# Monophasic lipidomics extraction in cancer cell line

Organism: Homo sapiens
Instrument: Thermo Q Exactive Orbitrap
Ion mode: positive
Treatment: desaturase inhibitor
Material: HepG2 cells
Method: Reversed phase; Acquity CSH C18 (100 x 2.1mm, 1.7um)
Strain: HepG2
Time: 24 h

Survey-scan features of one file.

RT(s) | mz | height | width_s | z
511 | 563.505 | 4.7e5 | 6 | -
512 | 785.162 | 2.0e6 | 7 | 3
512 | 783.996 | 1.4e6 | 5 | -
512 | 341.305 | 8.3e5 | 6 | -
512 | 932.663 | 7.5e5 | 8 | -
512 | 897.642 | 6.5e5 | 7 | -
513 | 724.528 | 2.2e6 | 5 | 1
513 | 871.687 | 1.2e6 | 5 | 1
513 | 822.538 | 7.1e5 | 7 | -
513 | 842.633 | 4.0e5 | 6 | -
514 | 856.585 | 2.7e6 | 6 | 1
514 | 904.542 | 1.4e6 | 5 | -
514 | 706.573 | 8.6e5 | 9 | -
514 | 828.626 | 6.9e5 | 6 | -
514 | 802.562 | 4.3e5 | 12 | -
515 | 832.585 | 2.4e6 | 6 | 1
515 | 790.536 | 1.9e6 | 5 | 1
515 | 998.645 | 1.8e6 | 4 | -
515 | 579.537 | 1.6e6 | 4 | -
515 | 495.440 | 8.0e5 | 4 | -
516 | 753.587 | 4.6e6 | 4 | 1
516 | 750.541 | 3.0e6 | 7 | -
516 | 617.550 | 2.8e6 | 5 | -
516 | 877.580 | 2.3e6 | 5 | -
516 | 958.639 | 2.0e6 | 4 | -
516 | 530.478 | 1.3e6 | 5 | -
517 | 854.527 | 4.5e6 | 5 | 1
517 | 772.525 | 1.8e6 | 4 | 1
517 | 835.690 | 1.2e6 | 10 | -
517 | 242.056 | 6.9e5 | 5 | -
518 | 780.551 | 5.6e6 | 6 | 1
518 | 243.006 | 1.6e6 | 5 | -
519 | 887.560 | 1.1e6 | 4 | -
519 | 548.541 | 3.8e5 | 6 | -
520 | 666.507 | 3.6e6 | 24 | -
520 | 880.547 | 2.8e6 | 7 | -
520 | 551.503 | 1.9e6 | 6 | -
522 | 864.571 | 5.0e6 | 6 | -
522 | 761.039 | 3.4e6 | 7 | -
522 | 1151.870 | 2.1e6 | 5 | -
